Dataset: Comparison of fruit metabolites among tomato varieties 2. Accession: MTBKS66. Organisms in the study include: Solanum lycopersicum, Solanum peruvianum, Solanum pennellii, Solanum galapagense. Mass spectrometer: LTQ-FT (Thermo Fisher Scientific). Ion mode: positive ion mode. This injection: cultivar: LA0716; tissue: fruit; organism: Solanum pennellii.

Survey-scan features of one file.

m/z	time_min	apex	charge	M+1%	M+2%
235.181	36.95	5.5e5	-	-	-
478.294	37.11	5.6e5	1	23	-
235.181	37.11	5.3e5	1	16	-
378.036	37.16	6.3e5	-	-	-
235.181	37.19	5.1e5	1	14	-
345.098	37.41	7.3e5	1	15	-
837.454	37.48	8.8e5	1	43	11
401.219	37.48	6.2e5	1	19	-
235.181	37.48	4.2e5	-	-	-
436.256	37.48	2.6e5	1	16	-
854.480	37.51	1.1e6	1	44	10
235.181	37.67	5.6e5	1	14	-
478.294	37.83	6.0e5	1	23	-
235.181	37.83	5.4e5	-	-	-
415.212	38.04	4.8e5	1	24	-
235.181	38.22	5.5e5	-	-	-
782.571	38.22	5.0e5	-	-	-
609.282	38.34	5.0e5	-	-	-
235.181	38.46	5.7e5	-	-	-
235.181	38.60	5.4e5	1	15	-
783.575	38.63	2.4e5	-	-	-
235.181	38.72	5.7e5	-	-	-
520.340	38.80	1.1e6	1	24	2
235.181	38.87	5.8e5	1	1	-
235.181	39.01	5.5e5	-	-	-
235.181	39.27	5.3e5	-	-	-
235.181	39.45	5.9e5	1	1	-
235.181	39.54	5.8e5	-	-	-
346.093	39.59	3.1e5	1	15	29
520.340	39.67	1.0e6	1	25	3
235.181	39.67	6.0e5	1	14	-
454.294	39.96	6.9e5	1	22	2
235.181	40.07	6.0e5	-	-	-
235.181	40.33	5.8e5	-	-	-
471.296	40.44	2.4e5	1	16	-
235.181	40.73	5.8e5	1	13	-
235.181	40.90	6.0e5	1	15	-
668.388	41.07	2.1e5	1	31	-
471.296	41.10	2.7e5	1	17	-
910.541	41.20	2.9e5	1	44	12
359.113	41.23	2.5e6	1	1	1
360.117	41.23	4.0e5	1	9	-
235.181	41.39	6.2e5	-	-	-
338.342	41.55	2.9e5	-	-	-
471.297	41.60	1.9e5	1	20	-
235.181	41.78	6.1e5	-	-	-
910.542	41.88	3.6e5	1	49	10
429.249	41.88	2.6e5	1	21	-
893.516	41.88	2.5e5	1	41	-
235.181	42.02	5.7e5	1	15	-
235.181	42.17	6.4e5	1	1	-
235.181	42.53	6.4e5	-	-	-
235.181	42.59	6.2e5	-	-	-
496.341	42.98	7.1e5	1	23	2
235.181	43.00	6.0e5	-	-	-
443.265	43.24	2.6e5	1	23	-
938.575	43.27	4.2e5	1	50	12
329.102	43.48	1.2e6	1	14	-
376.039	43.57	6.9e5	1	15	1
775.539	43.57	4.0e5	1	46	11
380.033	43.57	1.9e5	1	17	-
613.485	43.60	4.3e5	1	40	10
937.594	43.60	2.9e5	1	52	15
921.553	43.89	2.7e5	1	34	8
457.281	43.92	2.1e6	1	27	2
492.319	43.92	4.9e5	1	24	-
387.239	43.92	4.2e5	1	18	-
475.293	43.92	2.5e5	-	-	-
376.041	43.97	5.4e5	-	-	-
609.286	43.97	3.0e5	-	-	-
235.181	44.08	6.5e5	1	15	-
235.181	44.18	6.9e5	1	14	-
492.318	44.29	3.7e5	1	21	-
457.280	44.32	1.7e6	1	25	2
387.239	44.32	3.0e5	1	18	-
475.292	44.32	2.6e5	1	23	-
457.274	44.32	2.1e5	1	27	4
609.283	44.59	4.1e5	1	31	-
235.181	44.66	6.5e5	1	1	-
378.036	44.86	6.8e5	1	14	-
475.293	44.95	5.5e5	1	29	-
457.275	44.97	6.2e5	1	16	-
457.281	45.00	3.6e6	1	26	2
1083.582	45.00	2.0e5	1	54	16
235.181	45.11	6.4e5	1	13	-
722.513	45.11	2.0e5	1	35	-
387.241	45.21	7.9e5	-	-	-
987.546	45.21	5.5e5	1	49	-
971.572	45.21	4.9e5	1	40	-
966.614	45.25	3.5e6	1	54	18
966.591	45.25	4.7e5	1	48	15
949.568	45.25	4.4e5	1	58	17
378.038	45.25	3.5e5	-	-	-
235.182	45.25	3.2e5	-	-	-
949.589	45.28	2.5e6	1	56	20
387.240	45.28	1.1e6	1	18	-
458.286	45.28	8.4e5	1	8	-
913.568	45.28	7.5e5	1	49	13
457.282	45.31	3.1e6	1	26	2
980.634	45.31	3.8e5	1	51	18
949.545	45.31	2.8e5	1	44	16
966.570	45.31	2.0e5	1	63	55
492.322	45.35	2.8e5	1	15	-
235.181	45.44	5.5e5	-	-	-
235.181	45.53	6.3e5	1	13	-
376.040	45.53	6.0e5	1	13	103
634.458	45.53	4.4e5	1	34	5
471.298	45.62	4.8e5	1	23	-
590.432	45.62	2.7e5	1	26	-
987.547	45.69	4.6e5	1	46	12
966.615	45.72	2.7e6	1	59	20
387.240	45.72	6.7e5	1	17	-
913.568	45.72	4.2e5	1	43	14
590.435	45.72	2.5e5	1	29	-
492.322	45.72	2.3e5	-	-	-
457.282	45.75	1.9e6	1	27	2
971.574	45.75	3.8e5	1	47	-
457.276	45.79	2.6e5	-	-	-
235.182	45.82	3.4e5	-	-	-
457.284	45.86	2.2e6	1	25	2
387.241	45.86	5.6e5	-	-	-
949.585	45.89	9.8e6	1	49	16
949.561	45.89	1.3e6	1	57	18
546.408	45.93	2.4e5	-	-	-
546.403	46.03	3.0e5	1	23	-
376.039	46.10	6.1e5	1	12	102
502.376	46.10	4.8e5	1	23	-
235.181	46.13	6.5e5	-	-	-
458.350	46.16	3.2e5	1	20	-
471.298	46.16	2.7e5	-	-	-
378.038	46.26	3.9e5	-	-	-
971.572	46.29	2.7e5	1	44	9
987.547	46.29	2.2e5	-	-	-
949.584	46.33	6.0e6	1	51	18
966.616	46.33	1.7e6	1	55	15
457.283	46.33	1.5e6	1	29	2
980.633	46.43	3.2e5	1	52	12
472.302	46.43	2.3e5	-	-	-
235.181	46.47	5.6e5	-	-	-
471.290	46.66	2.2e5	1	16	-
994.642	46.70	2.8e6	1	59	19
471.297	46.70	2.1e6	1	28	2
977.621	46.70	9.0e5	1	56	15
1015.576	46.70	5.3e5	1	52	14
387.240	46.70	5.0e5	1	14	-
999.604	46.70	4.2e5	1	44	11
235.182	46.70	3.5e5	-	-	-
941.600	46.70	3.2e5	1	46	13
1008.665	46.70	3.2e5	1	57	17
506.337	46.70	2.8e5	1	15	-
235.181	46.86	6.8e5	1	13	-
376.040	46.86	6.2e5	1	14	102
1008.667	47.09	2.9e5	1	48	15
506.338	47.09	2.4e5	1	16	-
994.644	47.12	2.5e6	1	60	19
471.298	47.12	1.6e6	-	-	-
999.605	47.12	4.4e5	1	48	-
387.240	47.12	3.1e5	1	19	-
1204.842	47.12	2.7e5	1	59	17
941.602	47.12	2.3e5	1	45	10
1228.849	47.16	2.8e5	1	65	-
472.303	47.26	4.3e5	-	-	-
977.618	47.30	3.5e6	1	56	20
387.240	47.30	2.7e5	-	-	-
235.182	47.33	3.9e5	-	-	-
756.562	47.37	2.6e5	-	-	-
235.181	47.40	4.9e5	-	-	-
740.529	47.57	5.8e5	1	44	8
235.181	47.61	6.1e5	-	-	-
977.614	47.75	2.4e6	1	49	16
1008.661	47.89	2.3e5	1	51	-
485.313	48.00	2.5e5	1	28	-
1022.669	48.03	4.6e5	1	58	15
1043.600	48.03	2.1e5	1	50	-
235.181	48.24	6.4e5	-	-	-
376.039	48.27	6.3e5	1	15	-
609.286	48.27	4.8e5	1	31	6
716.528	48.27	3.8e5	1	37	-
1022.670	48.55	7.3e5	1	55	16
1043.601	48.55	2.7e5	1	52	16
485.313	48.95	5.0e5	1	29	-
1022.669	49.11	6.3e5	1	59	17
235.181	49.21	7.1e5	-	-	-
1005.644	49.28	2.0e5	1	52	13
485.312	49.60	2.0e5	1	26	-
1022.672	49.71	1.5e6	1	58	20
485.314	49.71	4.4e5	1	28	-
1043.604	49.71	3.5e5	1	48	14
1036.694	49.71	2.1e5	1	55	-
1027.634	49.71	2.1e5	1	54	21
235.181	49.93	7.3e5	-	-	-
609.284	50.06	4.3e5	1	35	-
235.181	50.30	6.9e5	1	14	-
1043.604	50.41	1.9e5	1	53	13
1022.672	50.44	9.2e5	1	59	18
1005.645	50.44	8.8e5	1	56	20
485.314	50.44	4.8e5	1	28	-
1027.633	50.44	1.9e5	1	60	14
499.328	50.62	2.6e5	1	24	-
235.181	50.77	6.4e5	1	15	-
